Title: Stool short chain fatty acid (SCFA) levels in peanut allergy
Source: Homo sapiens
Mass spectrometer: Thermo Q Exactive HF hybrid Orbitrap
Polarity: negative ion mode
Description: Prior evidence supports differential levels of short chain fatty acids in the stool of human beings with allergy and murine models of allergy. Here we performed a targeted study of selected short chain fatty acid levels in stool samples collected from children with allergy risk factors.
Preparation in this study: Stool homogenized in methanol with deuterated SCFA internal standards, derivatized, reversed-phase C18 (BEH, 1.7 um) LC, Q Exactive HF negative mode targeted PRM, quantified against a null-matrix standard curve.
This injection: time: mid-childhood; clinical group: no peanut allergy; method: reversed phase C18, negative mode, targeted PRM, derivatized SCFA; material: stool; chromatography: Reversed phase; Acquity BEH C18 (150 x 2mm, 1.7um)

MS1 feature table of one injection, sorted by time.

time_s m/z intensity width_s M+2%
570 327.1396 5.3e4 3 -
570 278.0939 4.5e4 3 -
570 481.1416 4.4e4 4 -
570 397.0311 3.4e4 4 -
570 205.0292 3.1e4 4 -
570 347.0507 3.1e4 3 -
570 365.0246 3.0e4 5 -
571 238.1172 5.6e5 4 -
571 278.9913 6.2e4 13 -
571 274.0938 5.2e4 4 -
571 162.8928 3.5e4 4 -
571 417.1292 3.2e4 3 -
571 289.0123 3.1e4 40 -
571 223.1281 3.0e4 3 -
571 236.1045 3.1e6 4 1
572 272.0813 2.1e5 4 32
572 358.9955 8.5e4 49 -
572 282.1100 6.0e4 3 -
572 252.9242 5.5e4 4 -
572 385.0114 3.8e4 3 -
572 250.9270 9.0e4 4 -
572 299.1002 6.1e4 4 -
573 232.7640 3.3e4 6 -
573 256.0731 8.9e4 3 -
574 266.1312 6.3e4 3 -
574 312.1368 8.1e4 3 -
574 232.9857 3.1e4 15 -
579 171.8313 5.3e4 7 -
580 279.0077 8.4e4 15 -
583 429.1537 2.9e4 3 -
584 192.0412 4.1e4 3 -
586 171.8313 5.6e4 11 -
586 222.0521 6.9e4 3 -
588 171.9802 3.9e5 3 33
589 248.9967 2.9e4 26 -
590 265.1485 1.2e5 20 5
591 270.0890 3.8e6 3 1
591 306.0657 2.5e5 3 32
591 366.9795 5.3e4 3 -
591 368.9775 3.9e4 3 -
591 271.0864 3.7e4 3 -
592 333.0848 1.6e5 3 -
592 246.9814 1.1e5 14 -
592 338.0766 3.7e4 3 -
598 229.1447 4.7e4 3 -
599 353.0933 3.1e4 3 -
599 340.8244 5.4e4 4 -
600 188.9513 7.9e4 12 -
601 190.9484 5.0e4 12 -
601 344.9797 3.5e4 7 -
602 414.1178 6.9e4 3 -
602 210.0963 3.7e4 5 -
603 215.9302 4.3e4 3 -
603 443.0968 4.1e4 3 -
604 217.9282 4.1e4 3 -
604 307.0034 3.0e4 39 -
605 305.1190 4.9e4 3 -
605 351.1246 3.9e4 3 -
605 164.0460 1.8e6 4 -
605 210.0520 2.3e5 4 -
605 325.0135 9.8e4 15 -
605 200.0231 9.8e4 3 40
606 264.9922 3.7e5 12 -
606 264.0567 3.2e4 3 -
606 298.1569 3.5e4 46 -
607 379.0805 5.2e4 3 -
608 238.9950 7.6e4 10 -
609 171.8313 5.1e4 24 -
610 310.9978 1.8e5 14 -
612 206.0571 1.0e5 3 -
613 420.1576 3.4e4 3 -
614 338.1922 4.5e4 3 -
614 335.1733 4.0e4 3 -
615 216.9658 2.1e6 3 31
615 171.8312 5.1e4 1 -
615 166.0504 3.3e4 20 -
616 296.9984 1.5e5 7 -
616 305.0825 6.9e4 3 -
620 262.9137 8.8e4 3 -
620 171.8313 5.0e4 10 -
622 486.2369 6.2e4 3 -
623 217.1446 3.8e4 9 -
623 355.0045 3.0e4 35 -
625 329.2340 3.4e4 3 -
631 171.8313 5.2e4 8 -
632 278.9877 3.7e4 10 -
634 369.1576 4.2e4 2 -
635 171.8313 5.0e4 3 -
635 372.1765 3.5e4 4 -
636 351.1247 3.3e4 3 -
636 227.1291 4.7e4 4 -
636 256.9859 4.3e4 9 -
637 171.8313 4.6e4 5 -
637 290.1980 3.6e4 9 -
638 329.2341 3.4e4 3 -
638 284.1047 6.7e5 3 1
638 166.0504 9.1e4 3 -
638 320.0814 4.7e4 3 -
638 347.1005 3.5e4 3 -
639 261.1893 3.4e4 3 -
